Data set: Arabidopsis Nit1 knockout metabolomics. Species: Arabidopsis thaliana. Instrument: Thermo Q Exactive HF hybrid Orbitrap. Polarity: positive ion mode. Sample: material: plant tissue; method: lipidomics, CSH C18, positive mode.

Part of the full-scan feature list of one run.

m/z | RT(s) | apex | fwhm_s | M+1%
226.180 | 179 | 3.2e6 | 3 | 14
270.243 | 179 | 2.6e6 | 2 | 16
778.511 | 179 | 2.0e6 | 3 | 45
473.432 | 179 | 8.4e5 | 2 | 24
430.364 | 179 | 6.2e5 | 2 | 26
211.170 | 179 | 5.5e5 | 2 | -
208.170 | 179 | 5.4e5 | 2 | -
599.433 | 179 | 5.4e5 | 3 | -
658.445 | 179 | 5.3e5 | 2 | 45
193.159 | 179 | 4.8e5 | 3 | -
209.154 | 179 | 4.1e5 | 2 | -
227.212 | 179 | 3.8e5 | 3 | -
806.542 | 179 | 3.3e5 | 3 | 44
408.309 | 179 | 3.2e6 | 3 | 24
163.133 | 179 | 1.5e6 | 18 | -
581.421 | 179 | 5.1e5 | 3 | 51
270.280 | 179 | 4.2e5 | 2 | -
827.493 | 179 | 5.6e5 | 4 | -
310.311 | 179 | 3.5e5 | 2 | -
1154.004 | 180 | 3.6e6 | 2 | 184
435.270 | 180 | 7.1e5 | 3 | 29
1161.332 | 180 | 5.7e5 | 2 | 155
970.610 | 180 | 4.9e5 | 5 | 66
466.375 | 180 | 4.8e5 | 2 | 38
611.467 | 180 | 4.3e5 | 3 | 49
455.335 | 180 | 3.8e5 | 2 | -
345.300 | 180 | 3.8e6 | 3 | 20
362.327 | 180 | 3.0e6 | 2 | 22
801.478 | 180 | 1.9e6 | 4 | 42
599.410 | 180 | 1.8e6 | 2 | -
975.566 | 180 | 1.6e6 | 5 | -
810.530 | 180 | 1.2e6 | 6 | 42
711.576 | 180 | 1.2e6 | 2 | 50
796.520 | 180 | 1.0e6 | 2 | 55
327.290 | 180 | 1.0e6 | 2 | 21
575.266 | 180 | 8.9e5 | 2 | 45
597.248 | 180 | 6.5e5 | 2 | -
991.562 | 180 | 5.9e5 | 4 | 46
429.253 | 180 | 5.4e5 | 3 | 20
986.606 | 180 | 4.8e5 | 4 | 54
773.549 | 180 | 4.3e5 | 2 | -
497.241 | 180 | 4.0e5 | 2 | -
724.441 | 180 | 4.0e5 | 2 | -
140.068 | 180 | 3.7e5 | 2 | -
792.519 | 181 | 9.7e5 | 3 | 50
284.295 | 181 | 8.1e5 | 2 | 26
550.359 | 181 | 2.2e6 | 7 | 35
555.315 | 181 | 1.8e6 | 6 | 28
829.506 | 181 | 6.1e5 | 4 | 53
544.364 | 181 | 4.9e5 | 2 | -
845.504 | 182 | 1.1e6 | 2 | 47
799.464 | 182 | 7.2e5 | 2 | 45
840.548 | 182 | 5.1e5 | 2 | -
1098.375 | 182 | 3.3e5 | 2 | -
830.457 | 182 | 2.3e6 | 2 | 57
973.551 | 182 | 1.8e6 | 2 | 57
778.512 | 182 | 1.7e6 | 2 | 48
815.493 | 182 | 9.3e5 | 2 | 49
976.569 | 182 | 7.8e5 | 5 | -
196.619 | 182 | 7.1e5 | 2 | -
968.595 | 182 | 4.6e5 | 3 | 62
279.153 | 182 | 4.2e5 | 2 | -
196.625 | 182 | 4.0e5 | 2 | -
581.422 | 182 | 3.7e5 | 2 | -
196.870 | 182 | 3.4e5 | 2 | -
715.404 | 182 | 3.3e5 | 2 | -
827.493 | 183 | 1.1e6 | 4 | 55
846.462 | 183 | 5.8e5 | 2 | 63
748.477 | 183 | 5.1e5 | 2 | 43
1143.663 | 183 | 4.5e5 | 2 | -
745.489 | 183 | 4.1e5 | 2 | -
1143.998 | 183 | 3.7e5 | 2 | -
141.001 | 183 | 3.4e6 | 18 | -
214.080 | 183 | 1.3e6 | 19 | -
214.078 | 183 | 1.1e6 | 47 | -
848.478 | 183 | 5.1e5 | 10 | -
522.401 | 183 | 4.5e5 | 5 | 44
1144.331 | 183 | 3.4e5 | 1 | -
214.071 | 183 | 3.3e5 | 5 | -
163.133 | 184 | 1.5e6 | 2 | -
214.034 | 184 | 3.2e5 | 4 | -
600.417 | 184 | 3.3e6 | 4 | -
1059.846 | 184 | 2.4e6 | 8 | 66
181.122 | 184 | 1.6e6 | 3 | 13
918.662 | 184 | 1.6e6 | 2 | 143
150.354 | 184 | 1.2e6 | 2 | -
567.421 | 184 | 1.1e6 | 2 | 35
491.352 | 184 | 8.3e5 | 2 | 39
150.357 | 184 | 8.0e5 | 2 | -
467.280 | 184 | 7.8e5 | 2 | -
533.281 | 184 | 6.9e5 | 2 | -
796.555 | 184 | 5.8e5 | 2 | 58
150.604 | 184 | 5.2e5 | 2 | -
214.074 | 184 | 4.8e5 | 21 | -
822.537 | 184 | 4.1e5 | 2 | -
645.465 | 184 | 3.9e5 | 3 | -
639.381 | 184 | 3.8e5 | 2 | -
150.608 | 184 | 3.4e5 | 2 | -
848.078 | 184 | 3.4e5 | 8 | -
1076.900 | 185 | 1.9e6 | 3 | 172
426.773 | 185 | 4.0e5 | 2 | 63
1082.572 | 185 | 3.7e5 | 2 | 119
607.292 | 186 | 4.0e6 | 2 | 37
780.527 | 186 | 2.3e6 | 2 | 49
599.410 | 186 | 3.5e6 | 2 | -
379.263 | 186 | 3.0e6 | 2 | 31
450.379 | 186 | 2.0e6 | 2 | 27
363.269 | 186 | 1.2e6 | 2 | 23
415.342 | 186 | 7.4e5 | 2 | -
1061.099 | 186 | 6.3e5 | 8 | -
478.411 | 186 | 6.1e5 | 2 | -
433.353 | 186 | 5.6e5 | 2 | -
854.555 | 186 | 5.2e5 | 3 | 49
637.424 | 186 | 4.9e5 | 2 | 34
848.278 | 186 | 4.8e5 | 9 | -
581.399 | 186 | 3.9e5 | 2 | 53
361.253 | 186 | 3.9e5 | 3 | 31
146.064 | 186 | 3.8e5 | 22 | -
848.679 | 186 | 3.7e5 | 5 | -
741.471 | 186 | 3.7e5 | 3 | 47
221.154 | 186 | 3.3e5 | 2 | -
191.071 | 186 | 3.3e5 | 4 | -
301.141 | 187 | 3.5e6 | 4 | 19
366.264 | 187 | 8.3e5 | 20 | 28
226.952 | 187 | 3.2e5 | 5 | -
456.421 | 187 | 3.5e5 | 2 | 37
757.465 | 188 | 3.7e5 | 3 | 47
1056.222 | 188 | 3.5e5 | 1 | -
440.789 | 188 | 3.3e5 | 3 | -
337.253 | 188 | 4.7e5 | 2 | -
420.369 | 189 | 9.5e5 | 4 | 24
403.342 | 189 | 7.4e5 | 4 | 22
814.559 | 189 | 4.5e5 | 7 | 78
1071.569 | 189 | 3.2e6 | 1 | 159
1060.097 | 189 | 3.1e6 | 9 | 73
1060.347 | 189 | 2.9e6 | 9 | 12
623.408 | 189 | 2.6e6 | 5 | 49
479.252 | 189 | 2.1e6 | 3 | 25
236.168 | 189 | 2.1e6 | 14 | 12
489.280 | 189 | 1.9e6 | 4 | 29
567.420 | 189 | 1.6e6 | 2 | 43
811.497 | 189 | 1.5e6 | 2 | -
812.504 | 189 | 1.5e6 | 2 | 35
1077.578 | 189 | 1.4e6 | 2 | 107
1059.595 | 189 | 1.2e6 | 8 | -
788.544 | 189 | 9.6e5 | 2 | 47
770.533 | 189 | 8.6e5 | 2 | 56
754.466 | 189 | 8.1e5 | 2 | -
350.255 | 189 | 8.0e5 | 82 | -
483.263 | 189 | 8.0e5 | 3 | 25
140.068 | 189 | 6.7e5 | 3 | -
387.280 | 189 | 6.2e5 | 2 | -
405.319 | 189 | 4.5e5 | 2 | -
425.324 | 189 | 4.3e5 | 1 | -
371.241 | 189 | 3.3e5 | 15 | -
708.518 | 189 | 6.2e5 | 2 | -
437.267 | 190 | 4.1e6 | 3 | 23
445.370 | 190 | 3.1e6 | 3 | 25
783.466 | 190 | 2.3e6 | 3 | 51
1156.668 | 190 | 1.3e6 | 2 | -
826.561 | 190 | 1.1e6 | 3 | 52
778.509 | 190 | 7.6e5 | 3 | 44
786.529 | 190 | 6.8e5 | 3 | 46
607.293 | 190 | 4.1e5 | 2 | -
443.349 | 190 | 3.4e5 | 3 | -
463.379 | 190 | 2.1e6 | 2 | 36
1156.333 | 190 | 1.3e6 | 2 | -
1157.002 | 190 | 1.0e6 | 2 | -
127.702 | 190 | 6.6e5 | 2 | -
127.665 | 190 | 5.8e5 | 2 | -
480.406 | 190 | 5.3e5 | 2 | -
127.739 | 190 | 5.0e5 | 2 | -
265.253 | 190 | 4.0e5 | 3 | -
826.521 | 191 | 1.8e6 | 2 | 58
650.464 | 191 | 1.6e6 | 2 | -
844.498 | 191 | 5.8e5 | 2 | -
247.167 | 191 | 5.2e5 | 170 | -
258.098 | 191 | 5.1e5 | 92 | -
567.442 | 191 | 5.0e5 | 2 | -
129.102 | 191 | 4.4e5 | 34 | -
302.145 | 191 | 4.2e5 | 4 | -
849.453 | 191 | 3.5e5 | 2 | -
787.492 | 192 | 1.8e6 | 4 | 41
359.316 | 192 | 9.8e5 | 2 | 19
341.306 | 192 | 5.1e5 | 2 | -
852.577 | 192 | 4.7e5 | 2 | 43
443.269 | 192 | 3.6e5 | 2 | -
822.563 | 192 | 3.5e5 | 3 | -
600.418 | 192 | 2.6e6 | 5 | -
918.662 | 192 | 2.3e6 | 2 | 151
828.494 | 192 | 2.2e6 | 2 | 54
150.354 | 192 | 8.1e5 | 2 | -
833.449 | 192 | 6.4e5 | 2 | -
491.352 | 192 | 6.0e5 | 2 | -
242.121 | 192 | 5.5e5 | 168 | -
150.357 | 192 | 5.5e5 | 2 | -
385.310 | 192 | 3.8e5 | 2 | -
803.492 | 192 | 3.7e5 | 2 | -
376.343 | 192 | 3.5e5 | 2 | -
821.552 | 192 | 3.4e5 | 6 | -
150.604 | 192 | 3.3e5 | 2 | -
310.311 | 193 | 2.9e6 | 3 | 21
131.163 | 193 | 1.0e6 | 31 | -
951.566 | 193 | 4.5e5 | 2 | -
410.778 | 193 | 3.8e5 | 5 | -
780.526 | 193 | 2.1e6 | 4 | 49
666.472 | 193 | 1.7e6 | 2 | 46
214.080 | 193 | 1.1e6 | 6 | -
722.477 | 193 | 9.4e5 | 2 | 61
688.453 | 193 | 6.7e5 | 2 | -
830.555 | 194 | 2.6e6 | 3 | 48
301.141 | 194 | 2.3e6 | 4 | -
436.342 | 194 | 1.4e6 | 5 | 32
413.267 | 194 | 1.2e6 | 5 | 30
818.530 | 194 | 7.5e5 | 3 | 49
754.466 | 194 | 4.8e5 | 2 | -
852.538 | 194 | 4.5e5 | 3 | -
816.518 | 194 | 3.4e5 | 2 | -
806.456 | 194 | 1.5e6 | 3 | 43
975.566 | 194 | 1.1e6 | 2 | 55
565.404 | 194 | 4.9e5 | 4 | 57
214.074 | 194 | 4.7e5 | 4 | -
801.452 | 194 | 3.2e5 | 3 | -
181.122 | 195 | 1.8e6 | 5 | -
800.444 | 195 | 3.8e5 | 2 | -
812.544 | 195 | 1.7e6 | 5 | 43
190.619 | 195 | 1.1e6 | 2 | -
527.338 | 195 | 8.4e5 | 3 | 31
811.497 | 195 | 7.7e5 | 2 | -
190.625 | 195 | 7.0e5 | 2 | -
827.492 | 195 | 5.3e5 | 2 | -
1079.231 | 195 | 4.9e5 | 2 | 161
190.870 | 195 | 4.5e5 | 2 | -
209.081 | 195 | 4.1e5 | 3 | -
794.534 | 195 | 3.6e6 | 3 | 42
829.508 | 195 | 1.3e6 | 3 | 40
820.550 | 195 | 7.7e5 | 9 | -
786.528 | 195 | 7.3e5 | 2 | 39
781.466 | 195 | 7.3e5 | 2 | 66
1077.243 | 195 | 5.6e5 | 2 | 217
298.311 | 196 | 7.3e5 | 2 | -
579.877 | 196 | 6.7e5 | 2 | -
506.339 | 196 | 6.3e5 | 2 | -
447.347 | 196 | 3.8e5 | 3 | -
600.418 | 196 | 4.0e6 | 3 | -
824.552 | 196 | 2.6e6 | 3 | 56
557.443 | 196 | 2.4e6 | 2 | 71
489.313 | 196 | 1.4e6 | 2 | -
285.279 | 196 | 1.1e6 | 2 | -
365.324 | 196 | 1.0e6 | 3 | -
217.089 | 196 | 8.9e5 | 45 | -
249.258 | 196 | 8.4e5 | 2 | -
604.435 | 196 | 5.4e5 | 3 | -
770.497 | 196 | 5.0e5 | 3 | -
723.633 | 196 | 4.8e5 | 2 | -
754.501 | 196 | 3.7e5 | 2 | -
611.467 | 197 | 2.9e6 | 3 | 52
808.558 | 197 | 2.9e6 | 3 | 46
773.519 | 197 | 1.7e6 | 3 | 54
660.461 | 197 | 1.7e6 | 2 | 32
736.598 | 197 | 1.5e6 | 2 | 92
791.552 | 197 | 1.1e6 | 3 | 48
431.389 | 197 | 1.1e6 | 2 | -
682.467 | 197 | 6.1e5 | 2 | -
752.487 | 197 | 5.0e5 | 5 | -
755.507 | 197 | 4.6e5 | 3 | -
372.394 | 197 | 3.8e5 | 2 | -
848.580 | 197 | 3.7e5 | 7 | -
776.509 | 197 | 2.6e6 | 2 | 53
1055.335 | 197 | 5.4e5 | 2 | -
140.068 | 198 | 1.5e6 | 2 | -
623.408 | 198 | 1.5e6 | 3 | 41
335.259 | 198 | 1.3e6 | 2 | -
790.558 | 198 | 1.1e6 | 2 | -
156.113 | 198 | 9.8e5 | 93 | -
744.517 | 198 | 9.1e5 | 2 | -
394.369 | 198 | 8.6e5 | 2 | -
214.033 | 198 | 8.4e5 | 2 | -
1055.588 | 198 | 6.6e5 | 2 | -
770.535 | 198 | 6.3e5 | 3 | -
420.290 | 198 | 6.3e5 | 2 | -
549.320 | 198 | 4.9e5 | 4 | -
801.578 | 198 | 4.7e5 | 2 | -
828.576 | 198 | 3.3e5 | 1 | -
747.593 | 198 | 3.3e5 | 3 | -
1055.838 | 198 | 3.2e5 | 2 | -
758.474 | 198 | 1.8e6 | 2 | 65
787.495 | 198 | 1.4e6 | 3 | -
798.566 | 198 | 1.2e6 | 2 | -
304.264 | 198 | 8.8e5 | 2 | -
449.286 | 198 | 8.1e5 | 2 | -
627.463 | 198 | 5.8e5 | 2 | 35
804.540 | 198 | 4.3e5 | 2 | 33
1066.238 | 198 | 3.3e6 | 2 | 195
567.420 | 198 | 2.9e6 | 2 | 39
262.253 | 198 | 2.4e6 | 2 | 20
336.326 | 198 | 2.0e6 | 2 | 20
806.541 | 198 | 1.8e6 | 3 | 48
1072.248 | 198 | 1.3e6 | 2 | -
856.571 | 198 | 9.4e5 | 3 | 53
1060.097 | 198 | 7.9e5 | 7 | -
427.781 | 198 | 7.2e5 | 2 | 32
780.458 | 198 | 4.2e5 | 2 | 74
443.269 | 198 | 4.0e5 | 2 | -
609.452 | 198 | 3.9e5 | 2 | 49
300.145 | 199 | 1.1e6 | 35 | -
1072.915 | 199 | 1.1e6 | 2 | -
419.295 | 199 | 5.6e5 | 2 | -
568.380 | 199 | 5.2e5 | 2 | 37
756.482 | 199 | 4.4e5 | 2 | -
256.228 | 199 | 3.8e5 | 2 | -
817.472 | 199 | 3.5e6 | 2 | 47
353.248 | 199 | 3.9e5 | 2 | 24
441.797 | 200 | 4.2e5 | 3 | 44
854.592 | 200 | 3.6e5 | 2 | -
788.545 | 201 | 1.7e6 | 2 | 45
628.196 | 201 | 1.7e6 | 2 | 56
730.467 | 201 | 7.0e5 | 2 | -
815.527 | 201 | 6.5e5 | 4 | 58
882.588 | 201 | 5.3e5 | 3 | 51
826.523 | 201 | 4.7e5 | 2 | -
843.522 | 201 | 3.7e5 | 2 | 38
399.251 | 201 | 3.8e6 | 2 | 23
422.327 | 201 | 1.6e6 | 2 | 30
177.091 | 201 | 1.6e6 | 2 | 14
255.232 | 201 | 1.2e6 | 2 | -
214.080 | 201 | 1.2e6 | 8 | -
377.269 | 201 | 8.9e5 | 2 | 26
664.456 | 202 | 3.6e5 | 3 | 49
312.327 | 202 | 9.6e5 | 2 | 22
1007.557 | 202 | 5.2e5 | 2 | 62
324.217 | 203 | 3.0e6 | 8 | 20
813.515 | 203 | 1.0e6 | 3 | 76
401.342 | 203 | 5.7e5 | 2 | 30
507.367 | 203 | 3.5e5 | 3 | 36
242.121 | 203 | 5.4e5 | 35 | -
686.477 | 203 | 5.3e5 | 2 | 40
820.549 | 203 | 4.5e5 | 4 | 58
854.592 | 203 | 4.0e5 | 3 | 67
420.773 | 203 | 3.7e5 | 3 | 42
226.952 | 203 | 3.5e5 | 7 | -
652.480 | 204 | 9.5e5 | 2 | 41
657.435 | 204 | 8.2e5 | 2 | 30
214.071 | 204 | 3.2e5 | 6 | -
746.498 | 204 | 3.5e5 | 3 | -
765.456 | 205 | 1.5e6 | 3 | 45
583.415 | 205 | 9.5e5 | 4 | -
760.501 | 205 | 5.4e5 | 3 | 55
411.786 | 205 | 4.9e5 | 7 | -
840.539 | 205 | 4.6e5 | 4 | 54
565.405 | 205 | 4.3e5 | 4 | -
419.765 | 205 | 4.0e5 | 2 | 37
681.494 | 205 | 3.3e5 | 2 | 106
830.511 | 205 | 1.2e6 | 2 | 46
846.514 | 205 | 8.2e5 | 2 | 42
569.458 | 205 | 6.7e5 | 1 | -
851.470 | 205 | 6.4e5 | 2 | -
776.509 | 205 | 6.3e5 | 2 | 41
835.466 | 205 | 4.7e5 | 2 | -
312.327 | 205 | 4.3e5 | 2 | -
659.482 | 205 | 3.8e5 | 2 | -
678.494 | 206 | 1.7e6 | 2 | 30
258.098 | 206 | 5.4e5 | 17 | -
637.970 | 206 | 3.8e5 | 2 | -
1159.845 | 206 | 3.7e5 | 3 | -
373.332 | 206 | 3.3e5 | 2 | -
796.550 | 206 | 4.0e6 | 2 | 46
587.467 | 206 | 2.1e6 | 2 | 38
429.316 | 206 | 2.0e6 | 2 | 31
875.632 | 206 | 1.9e6 | 3 | 120
788.544 | 206 | 1.7e6 | 2 | 41
730.468 | 206 | 1.6e6 | 2 | -
605.479 | 206 | 1.4e6 | 2 | 49
128.062 | 206 | 1.3e6 | 2 | -
767.531 | 206 | 1.1e6 | 2 | -
822.566 | 206 | 1.1e6 | 3 | -
145.101 | 206 | 8.6e5 | 2 | -
193.159 | 206 | 8.0e5 | 2 | -
321.258 | 206 | 7.8e5 | 1 | -
206.090 | 206 | 7.5e5 | 35 | -
141.070 | 206 | 6.5e5 | 1 | -
135.117 | 206 | 6.5e5 | 2 | -
219.174 | 206 | 5.4e5 | 3 | -
469.348 | 206 | 4.4e5 | 2 | -
283.206 | 206 | 4.3e5 | 2 | -
285.221 | 206 | 4.3e5 | 3 | -
850.595 | 206 | 4.3e5 | 3 | -
627.404 | 206 | 4.0e5 | 2 | -
137.857 | 207 | 3.5e6 | 2 | -
307.242 | 207 | 3.3e6 | 2 | 23
345.258 | 207 | 3.2e6 | 2 | 22
549.411 | 207 | 2.8e6 | 2 | -
492.405 | 207 | 2.8e6 | 2 | 39
167.034 | 207 | 2.7e6 | 2 | -
627.477 | 207 | 2.5e6 | 2 | 40
138.104 | 207 | 2.2e6 | 2 | -
550.414 | 207 | 1.9e6 | 2 | -
209.081 | 207 | 1.5e6 | 2 | -
138.108 | 207 | 1.5e6 | 2 | -
471.363 | 207 | 1.5e6 | 2 | 22
